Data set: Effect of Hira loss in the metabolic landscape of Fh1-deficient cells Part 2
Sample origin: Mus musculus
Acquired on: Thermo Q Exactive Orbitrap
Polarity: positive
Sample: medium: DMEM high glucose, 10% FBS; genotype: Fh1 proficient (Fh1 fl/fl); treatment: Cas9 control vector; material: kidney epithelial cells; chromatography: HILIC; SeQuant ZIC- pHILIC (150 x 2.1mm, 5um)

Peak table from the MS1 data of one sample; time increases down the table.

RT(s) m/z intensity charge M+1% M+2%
1175 142.948 4.1e5 - - -
1175 158.165 3.5e5 - - -
1175 212.063 1.2e5 - - -
1177 98.984 8.8e5 - - -
1177 88.076 6.8e5 - - -
1182 114.091 1.1e6 1 8 -
1182 98.984 7.4e5 - - -
1183 212.118 1.1e5 - - -
1187 72.081 3.4e5 - - -
1187 130.050 1.0e5 - - -
1188 212.127 1.5e5 - - -
1188 218.949 1.1e5 - - -
1189 98.984 8.8e5 - - -
1189 308.091 1.0e5 - - -
1191 288.225 3.0e5 - - -
1192 88.076 6.1e5 - - -
1193 81.017 1.1e5 - - -
1193 212.062 1.1e5 - - -
1195 656.252 1.1e5 - - -
1196 327.028 1.1e5 - - -
1198 127.075 1.0e5 - - -
1200 88.076 5.0e5 - - -
1200 212.065 1.4e5 - - -
1201 200.172 3.6e5 - - -
1202 143.040 3.9e5 - - -
1202 164.067 3.4e5 - - -
1202 140.971 2.9e5 - - -
1202 212.109 1.9e5 - - -
1202 220.938 1.3e5 - - -
1202 97.991 1.2e5 - - -
1202 177.112 1.2e5 - - -
1202 220.178 1.1e5 - - -
1204 114.091 9.8e5 - - -
1204 236.113 1.5e5 - - -
1205 374.063 1.1e5 - - -
1206 212.011 1.3e5 - - -
1207 382.200 1.5e5 - - -
1209 98.984 8.2e5 - - -
1209 195.088 3.3e5 - - -
1209 212.181 1.4e5 - - -
1210 212.123 1.4e5 - - -
1210 372.066 1.1e5 - - -
1213 212.084 4.7e5 - - -
1213 271.143 2.9e5 - - -
1214 139.018 2.0e5 - - -
1216 88.076 4.9e5 - - -
1216 212.103 3.5e5 - - -
1216 223.096 1.1e5 - - -
1216 127.075 1.0e5 - - -
1219 136.076 9.6e5 - - -
1220 462.146 1.4e5 - - -
1225 98.984 7.8e5 - - -
1227 88.076 5.5e5 - - -
1227 123.040 4.5e5 1 17 -
1227 152.128 1.9e5 - - -
1227 119.040 1.0e5 - - -
1234 193.095 2.2e5 - - -
1238 212.123 1.2e5 - - -
1241 136.076 9.9e5 - - -
1243 212.062 2.0e5 - - -
1248 212.076 1.2e5 - - -
1251 348.028 1.4e5 - - -
1252 98.984 8.2e5 - - -
1253 831.113 1.8e5 - - -
1253 212.009 1.2e5 - - -
1255 831.029 1.9e5 3 86 -
1256 212.081 2.1e5 - - -
1260 831.195 1.4e5 - - -
1261 212.064 1.9e5 - - -
1261 406.222 1.2e5 - - -
1264 212.011 1.2e5 - - -
1266 212.087 4.6e5 - - -
1266 212.181 1.2e5 - - -
1266 526.431 1.0e5 - - -
1269 420.259 5.9e5 1 24 -
1269 287.149 1.8e5 - - -
1269 220.133 1.8e5 - - -
1269 830.945 1.6e5 - - -
1270 361.222 9.9e5 1 27 -
1270 98.984 8.6e5 - - -
1270 329.159 8.0e5 1 21 -
1270 441.188 3.0e5 - - -
1270 506.296 2.8e5 - - -
1270 251.175 2.0e5 - - -
1270 259.154 2.0e5 - - -
1270 273.097 1.6e5 - - -
1270 438.379 1.4e5 - - -
1270 234.133 1.3e5 - - -
1270 482.405 1.2e5 - - -
1270 185.081 1.1e5 - - -
1270 111.008 1.1e5 - - -
1270 267.172 1.1e5 - - -
1271 378.248 6.9e5 1 16 -
1271 448.290 2.3e5 - - -
1271 434.275 1.8e5 - - -
1271 452.394 1.3e5 - - -
1271 161.096 1.2e5 - - -
1271 313.191 1.1e5 - - -
1272 394.353 1.5e5 - - -
1272 383.204 1.1e5 - - -
1274 316.248 1.3e5 - - -
1275 310.235 2.0e5 - - -
1275 247.227 1.7e5 - - -
1276 350.326 1.3e5 - - -
1276 360.238 1.2e5 - - -
1276 278.211 1.2e5 - - -
1277 290.186 2.2e5 - - -
1277 269.138 1.9e5 - - -
1277 139.003 1.7e5 - - -
1277 237.196 1.5e5 - - -
1277 213.076 1.1e5 - - -
1280 258.279 2.7e5 - - -
1280 212.065 1.4e5 - - -
1281 208.170 6.7e5 1 12 -
1281 388.227 3.8e5 1 32 -
1281 275.258 1.8e5 - - -
1281 205.086 1.3e5 - - -
1281 244.227 1.2e5 - - -
1281 212.077 1.2e5 - - -
1283 98.984 7.9e5 - - -
1283 279.159 7.2e5 - - -
1285 170.117 1.1e5 - - -
1288 220.169 2.6e5 - - -
1288 212.128 1.6e5 - - -
1289 200.201 1.6e5 - - -
1293 88.076 6.9e5 - - -
1293 212.118 1.6e5 - - -
1294 228.232 1.5e5 - - -
1297 212.125 1.4e5 - - -
1299 831.115 1.9e5 - - -
1302 114.091 1.1e6 - - -
1302 98.984 8.2e5 - - -
1311 212.118 2.2e5 - - -
1314 404.187 6.2e5 1 27 -
1317 144.982 5.9e5 - - -
1318 372.232 8.3e5 - - -
1322 373.235 2.6e5 - - -
1323 98.984 7.2e5 - - -
1323 151.032 6.7e5 1 8 -
1323 212.063 1.2e5 - - -
1332 88.076 6.8e5 - - -
1335 98.984 7.2e5 - - -
1339 98.984 7.5e5 - - -
1341 83.060 1.2e6 - - -
1346 431.198 4.3e5 1 34 -
1349 288.149 4.4e5 - - -
1355 136.076 8.7e5 - - -
1362 102.128 1.1e6 - - -
1364 358.216 1.4e5 - - -
1366 144.982 7.0e5 - - -
1366 212.065 1.4e5 - - -
1366 212.129 1.2e5 - - -
1369 212.126 1.3e5 - - -
1381 214.253 1.4e5 - - -
1386 88.076 6.4e5 - - -
1390 326.378 3.1e5 - - -
1391 102.128 1.2e6 - - -
1401 98.984 6.6e5 - - -
1401 144.982 6.1e5 - - -
1408 88.076 6.4e5 - - -
1408 332.331 3.8e5 - - -
1413 228.268 1.1e6 - - -
1413 98.984 6.8e5 - - -
1417 136.076 7.3e5 - - -
1417 304.300 4.9e5 - - -
1417 229.272 1.6e5 - - -
1422 144.982 6.7e5 1 7 -
1423 305.303 1.3e5 - - -
1432 114.091 1.0e6 - - -
1432 79.021 9.9e5 - - -
1432 88.076 6.5e5 - - -
1432 144.982 6.4e5 - - -
1435 98.984 6.2e5 - - -
1442 88.076 6.0e5 - - -
1454 144.982 5.7e5 - - -
1456 114.091 9.9e5 - - -
1457 79.021 1.1e6 - - -
1460 102.128 1.1e6 - - -
1468 114.091 1.1e6 - - -
1468 212.081 1.1e5 - - -
1474 98.984 6.8e5 - - -
1475 88.076 6.0e5 - - -
1477 144.982 6.3e5 - - -
1483 88.076 6.1e5 - - -
1484 406.213 1.1e5 - - -
1486 136.076 7.4e5 - - -
1491 98.984 5.9e5 - - -
1492 114.091 9.9e5 - - -
